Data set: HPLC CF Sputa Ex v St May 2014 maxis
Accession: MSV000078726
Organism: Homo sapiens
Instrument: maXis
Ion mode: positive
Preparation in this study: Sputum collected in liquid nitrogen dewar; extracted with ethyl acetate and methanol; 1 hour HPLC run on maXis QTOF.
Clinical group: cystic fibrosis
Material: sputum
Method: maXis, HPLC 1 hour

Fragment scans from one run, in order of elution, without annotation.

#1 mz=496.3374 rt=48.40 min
158.9647 35
215.1371 4
226.9520 100
227.9569 6
248.1952 3
321.1576 4
326.1333 3
362.9224 4
493.2271 4
493.3013 8
493.3628 4
493.7940 4
494.2899 4
496.3309 63

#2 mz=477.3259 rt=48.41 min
125.0608 8
135.0443 7
153.0559 100
154.0580 8
171.0658 14
172.0665 5
193.0497 4
253.0688 11
305.1712 14
365.1948 60
366.1980 17
417.2990 12

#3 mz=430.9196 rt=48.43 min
158.9645 100
159.9649 15
159.9903 8
176.0456 9
195.1143 11
226.9540 70
309.2648 8
318.1714 9
326.3251 8
371.3111 8
374.0583 8
427.2765 8
428.1383 9
429.2738 11

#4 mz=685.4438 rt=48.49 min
158.9653 6
184.0787 7
226.9512 7
361.2731 3
477.3211 11
614.4603 2
617.5125 5
617.5269 5
618.5158 6
683.3843 2
683.5173 4
683.6007 4
683.6162 2
685.4359 100

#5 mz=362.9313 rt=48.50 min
158.9644 100
159.9662 8
195.0940 7
209.0718 10
226.9525 33
263.1990 12
265.1339 7
359.2083 11
359.2164 11
359.2625 8
360.2598 9
361.2105 19
361.2188 19
361.2682 30

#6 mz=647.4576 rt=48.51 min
174.9412 11
213.0723 27
226.9527 37
262.1489 12
291.2233 12
391.2888 10
412.2350 11
423.2195 14
535.3209 54
536.3362 32
537.3405 16
643.5455 13
645.4423 11
647.4508 100

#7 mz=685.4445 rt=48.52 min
158.9646 7
177.1582 4
184.0733 6
226.9525 11
311.2404 3
314.1870 3
330.1751 4
477.3257 11
478.3195 5
573.5933 3
597.5444 3
617.5137 7
683.5348 3
685.4355 100

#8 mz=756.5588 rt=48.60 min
146.9822 49
184.0743 100
185.0758 11
226.9516 4
239.2364 9
551.5021 14
552.5054 4
573.4866 14
574.4860 5
697.4819 5
711.3772 4

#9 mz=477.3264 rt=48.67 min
125.0600 16
135.0437 12
153.0555 100
154.0582 10
171.0655 30
172.0684 4
193.0487 4
253.0678 6
305.1731 19
306.1763 5
365.1936 30
366.1928 10
417.2961 14
418.2984 5

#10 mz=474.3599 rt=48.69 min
125.0602 13
135.0444 10
153.0551 100
154.0586 9
171.0658 27
193.0482 4
253.0661 4
305.1719 16
362.2298 5
365.1946 27
366.1946 7
417.2983 15
418.3058 4
474.3553 6

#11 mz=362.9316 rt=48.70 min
119.0640 18
119.0835 19
136.1037 21
152.0383 17
158.9662 100
161.0230 21
181.0858 17
207.1055 20
217.1069 21
226.9491 18
237.1041 19
291.1891 18
345.2503 18
361.2214 28

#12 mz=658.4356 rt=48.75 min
228.1388 15
246.1492 33
247.1334 21
265.1376 13
274.1434 65
275.1452 24
292.1567 100
293.1598 19
310.1653 24
486.2826 18
538.3860 13
546.3035 25
598.4053 25
658.4292 77

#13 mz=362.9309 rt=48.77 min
158.9642 100
180.9468 21
189.0791 20
190.9764 18
195.0996 19
199.1428 18
251.1644 22
262.2536 23
277.1758 23
302.1690 19
303.2346 24
360.3382 18
361.2117 54
361.2626 21

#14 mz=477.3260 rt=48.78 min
125.0594 16
135.0450 13
153.0558 100
154.0585 10
171.0657 30
253.0703 7
305.1738 23
306.1759 4
362.2313 4
365.1943 26
366.1978 7
417.2991 14
474.3555 9
477.3192 37

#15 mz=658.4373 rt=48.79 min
158.9619 21
228.1393 24
229.1403 21
246.1494 60
256.1321 35
274.1451 99
292.1541 98
293.1610 32
310.1632 49
486.2809 31
546.3053 28
598.4075 33
599.4167 20
658.4313 100

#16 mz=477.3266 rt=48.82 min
125.0600 16
135.0446 9
153.0558 100
154.0585 8
171.0662 24
253.0651 7
305.1726 15
306.1771 5
362.2296 15
365.1959 30
366.1956 4
417.2961 13
474.3559 14
475.3587 7

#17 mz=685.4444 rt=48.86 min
125.0186 22
184.0750 51
207.1397 21
216.9225 24
226.9489 58
341.2365 23
387.3333 21
477.2086 27
535.4274 24
599.5812 28
617.5114 100
618.5159 27
683.5767 23
683.6226 23

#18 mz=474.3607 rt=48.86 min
125.0597 17
135.0443 31
153.0549 100
154.0580 15
171.0643 40
172.1153 17
250.1050 18
305.1729 29
362.2301 70
363.2299 16
365.1914 29
417.2956 24
418.3003 13
474.3538 71

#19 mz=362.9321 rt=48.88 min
135.0478 6
158.9639 100
226.9527 28
228.9543 7
251.1626 6
305.1641 6
347.2332 6
359.2552 16
360.2284 9
360.3187 7
361.1615 6
361.1916 7
361.2689 23
361.3697 9

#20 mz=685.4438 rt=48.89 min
158.9644 2
181.1314 2
184.0723 6
226.9523 5
232.2125 2
263.1226 2
297.7163 2
403.2904 3
441.2256 3
475.3239 2
617.5095 7
618.5127 4
683.5913 2
685.4337 100

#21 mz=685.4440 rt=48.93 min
153.0504 2
184.0726 3
200.9458 2
226.9483 3
365.1901 2
420.1414 2
555.4994 2
577.1183 2
617.5085 5
617.5555 3
618.5132 2
619.5123 2
683.6378 2
685.4359 100

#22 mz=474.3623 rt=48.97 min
153.0563 24
172.1165 28
232.0917 9
250.1045 8
253.0659 9
360.2148 16
361.2171 10
362.2291 70
363.2340 32
365.1886 12
387.3297 10
417.2913 11
472.3410 16
474.3565 100

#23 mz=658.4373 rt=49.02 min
158.9629 15
201.0010 5
205.1615 5
226.9569 16
310.1685 9
591.4963 7
601.4553 5
607.3862 9
654.5874 6
655.5635 10
656.4976 5
656.5377 7
656.6035 7
658.4288 100

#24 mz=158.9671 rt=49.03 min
113.0324 42
114.0369 29
135.0804 37
139.0646 100
140.0736 29
141.0472 44
141.0732 94
142.0479 44
144.0778 37
145.0862 59
146.0797 88
147.1044 56
156.1281 40
157.1659 59

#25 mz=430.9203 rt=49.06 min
123.0788 9
158.9642 100
158.9927 9
205.1217 9
226.9542 41
249.1014 9
251.0194 9
263.1915 9
334.1757 9
345.2301 10
372.2069 9
415.2399 13
428.3070 9
429.3210 11

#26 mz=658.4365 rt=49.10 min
226.9528 35
228.1389 28
246.1483 32
256.1328 28
274.1443 59
292.1546 100
310.1634 25
353.2071 30
486.2867 45
495.2710 25
546.3007 33
598.4069 30
599.4365 39
655.5813 26

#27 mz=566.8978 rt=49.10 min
55.9992 6
158.9181 6
158.9650 68
159.0234 6
202.1258 7
226.9527 100
227.9577 8
230.1156 7
248.1273 19
266.1419 13
288.1189 6
400.2524 9
563.3815 19
564.3885 8

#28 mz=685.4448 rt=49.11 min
158.9634 30
184.0749 86
226.9507 81
301.2032 35
330.0634 48
335.2562 30
361.2729 31
429.3571 26
442.2664 29
443.1842 31
617.5198 100
618.5126 73
619.5109 28
683.6204 36

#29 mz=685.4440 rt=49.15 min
158.9663 3
184.0753 5
193.0841 2
226.9522 8
330.0577 2
442.1817 2
479.3424 2
545.4545 2
551.3184 2
617.5081 9
618.5066 4
683.5887 3
683.6266 4
685.4348 100

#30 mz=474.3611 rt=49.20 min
153.0562 41
155.0701 14
171.0656 36
172.1157 29
232.0948 25
250.1042 26
306.1770 21
360.2167 18
362.2325 100
363.2349 17
365.1953 36
366.1927 20
417.2921 31
474.3558 79

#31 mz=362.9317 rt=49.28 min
153.0866 37
157.0981 31
158.9630 100
158.9854 34
179.1080 36
186.1290 39
205.8649 31
249.1194 33
275.1229 34
306.1768 32
359.1829 36
359.3902 30
361.1882 62
361.2256 53

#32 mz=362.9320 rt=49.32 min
119.0817 5
158.9658 100
193.0831 6
226.9531 23
233.2200 7
237.1068 8
251.1270 7
261.0190 5
301.1427 5
331.3344 6
359.2559 6
361.1831 8
361.2282 19
361.2800 19

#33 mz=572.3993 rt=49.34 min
174.1279 13
202.1262 48
203.1289 14
220.1368 25
230.1159 21
248.1293 100
249.1344 23
266.1391 53
288.1224 28
400.2474 47
460.2686 36
512.3739 31
513.3730 22
572.3914 78

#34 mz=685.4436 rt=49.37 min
158.9634 8
184.0732 7
221.1165 3
226.9523 9
298.9154 4
328.0471 3
330.0596 5
440.1903 3
441.1860 3
617.5122 13
618.5140 5
683.6017 4
683.6380 4
685.4351 100

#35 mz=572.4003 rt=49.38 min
202.1238 40
220.1342 32
230.1191 20
248.1297 100
249.1320 23
266.1392 54
267.1427 16
288.1228 16
317.1729 15
400.2463 46
401.2506 15
460.2672 43
512.3693 38
572.3932 80

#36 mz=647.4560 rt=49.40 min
125.0212 35
213.0771 43
226.9526 70
235.1340 41
242.9205 35
263.1293 49
279.1660 32
281.1430 90
371.1593 33
473.3846 30
535.3254 100
536.3349 49
591.3947 46
645.4507 29

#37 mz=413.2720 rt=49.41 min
130.1532 20
153.1244 21
177.0897 19
189.0188 100
199.0563 18
201.0841 18
230.0155 19
275.1146 18
279.1596 31
285.0239 18
301.1445 64
355.2015 23
371.1603 28
413.2742 39

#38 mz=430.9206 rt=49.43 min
128.8769 10
158.9668 100
162.0927 11
177.0897 12
180.0683 12
206.1274 11
226.9535 47
260.0243 11
277.0904 11
300.3062 11
359.1986 15
361.1397 11
387.3033 12
405.2051 10

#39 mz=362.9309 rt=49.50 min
132.9926 7
158.9641 100
161.0374 7
167.9003 6
178.1733 6
226.1863 7
226.9517 65
235.1521 7
360.2322 10
360.2754 8
361.1481 16
361.2088 14
361.2355 26
361.2708 36

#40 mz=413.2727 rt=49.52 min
138.0638 15
159.0282 17
171.0067 33
188.1176 17
189.0161 97
190.0177 28
227.0927 16
275.1233 17
277.1422 21
294.9399 19
301.1428 100
302.1524 32
371.1532 36
413.2665 36

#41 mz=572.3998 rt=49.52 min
202.1230 34
203.1230 9
220.1332 16
230.1177 15
248.1292 100
249.1318 19
266.1401 41
288.1186 9
317.1709 18
348.1442 12
400.2462 45
460.2654 51
461.2699 12
512.3714 27

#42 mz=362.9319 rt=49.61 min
58.9783 22
125.1057 17
137.0638 18
158.9626 100
159.9679 17
180.9804 17
188.9919 18
209.0828 19
226.9535 23
237.0924 21
238.1222 19
255.1827 19
317.2078 18
359.2504 19

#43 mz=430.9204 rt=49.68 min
147.0011 14
158.9652 100
163.0738 19
226.0562 14
226.9534 52
306.1925 14
347.2525 15
363.1793 16
373.2674 15
377.2231 13
415.3017 15
428.2669 14
428.8106 14
429.2221 18

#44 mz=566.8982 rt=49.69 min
158.9656 51
174.1320 8
175.1120 8
202.1224 17
220.1372 15
226.9526 100
230.1178 9
248.1299 48
266.1386 26
317.1772 9
348.1419 6
400.2473 22
460.2708 30
512.3757 20

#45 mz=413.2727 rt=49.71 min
147.1216 24
159.1216 24
164.1293 22
171.0098 49
189.0146 100
301.1330 65
301.1423 36
301.2234 23
302.1511 35
345.2070 25
369.2522 23
371.1643 23
371.2393 24
413.2671 30

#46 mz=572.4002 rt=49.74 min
202.1248 19
220.1346 21
248.1294 100
249.1327 24
266.1398 33
317.1705 11
348.1422 12
400.2459 37
401.2496 11
460.2669 49
461.2689 14
512.3721 26
513.3757 17
572.3935 94

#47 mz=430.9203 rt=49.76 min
124.8389 10
133.0453 11
153.0769 10
158.9655 100
175.1077 10
226.9567 48
259.1194 13
263.1659 13
299.1284 10
307.1461 10
311.3070 10
312.2866 18
316.1708 9
375.3353 11

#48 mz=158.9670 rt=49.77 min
114.0370 66
120.0731 53
122.0772 47
122.1541 10
133.0820 53
139.0665 51
139.0807 75
142.1452 9
144.0791 71
147.9716 18
157.0975 100

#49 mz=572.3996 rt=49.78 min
202.1233 30
220.1352 12
230.1189 14
248.1291 86
249.1322 14
266.1400 50
288.1213 14
317.1727 12
400.2459 43
460.2692 51
461.2725 18
512.3723 32
513.3740 16
572.3919 100

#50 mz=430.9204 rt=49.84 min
123.0921 7
158.9649 100
161.0208 8
165.0883 8
178.0645 8
179.1141 8
193.1585 7
223.0899 8
226.9523 21
226.9825 11
235.1368 7
259.1368 7
307.1469 11
319.2130 7

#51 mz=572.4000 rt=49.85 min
202.1238 25
220.1324 13
248.1288 86
249.1342 16
266.1387 31
288.1222 15
348.1429 13
400.2458 42
401.2480 13
460.2671 51
461.2683 19
512.3701 40
513.3713 14
572.3918 100

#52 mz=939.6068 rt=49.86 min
146.9843 14
158.9639 7
226.9516 20
273.1712 7
277.1499 5
277.1782 5
362.9286 15
430.9187 20
485.3955 5
498.9013 16
661.3969 9
662.4111 5
725.5181 5
939.5952 100

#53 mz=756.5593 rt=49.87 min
146.9821 44
184.0742 100
185.0774 4
226.9541 6
441.2393 4
551.5073 7
573.4856 13
574.4871 4
647.4494 5
697.4764 5

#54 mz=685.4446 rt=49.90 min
158.9698 52
184.0742 84
226.9533 53
330.0604 30
335.2640 34
362.9370 41
409.1691 31
409.2656 34
442.1834 28
442.1922 28
477.3202 29
577.3620 39
617.5161 100
618.5105 37

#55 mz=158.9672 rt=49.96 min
114.0711 45
128.0520 31
143.0714 44
144.0864 42
145.0772 100
146.0911 52
149.1326 46
154.9801 22

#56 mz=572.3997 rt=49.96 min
202.1246 20
226.9496 7
248.1287 70
249.1315 11
266.1371 13
288.1239 11
348.1424 28
400.2478 32
401.2497 9
460.2686 39
461.2722 20
512.3702 30
513.3736 12
572.3926 100

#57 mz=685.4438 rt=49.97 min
158.9700 7
184.0745 9
226.9507 17
235.1405 6
309.1604 7
361.2843 8
420.2801 5
477.3227 5
617.5046 16
618.5134 6
683.5267 6
683.6146 7
683.6510 6
685.4351 100

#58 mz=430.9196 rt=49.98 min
128.1150 8
158.9642 100
160.9678 9
162.9544 7
226.9519 20
226.9976 6
251.0955 6
263.1274 7
265.1342 7
292.2256 6
309.1674 6
359.1621 6
360.2256 7
427.3293 9

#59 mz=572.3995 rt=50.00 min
202.1240 27
248.1295 88
249.1319 23
266.1404 17
288.1254 16
348.1470 20
400.2483 41
401.2493 12
460.2667 67
461.2721 22
462.2769 11
512.3728 37
513.3712 11
572.3938 100

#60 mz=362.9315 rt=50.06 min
63.0126 14
74.0834 13
122.0996 14
123.0330 14
123.1301 13
158.9662 100
165.1323 13
175.0005 14
179.1094 15
226.9524 12
277.1505 13
278.1777 17
303.1425 16
361.2410 16
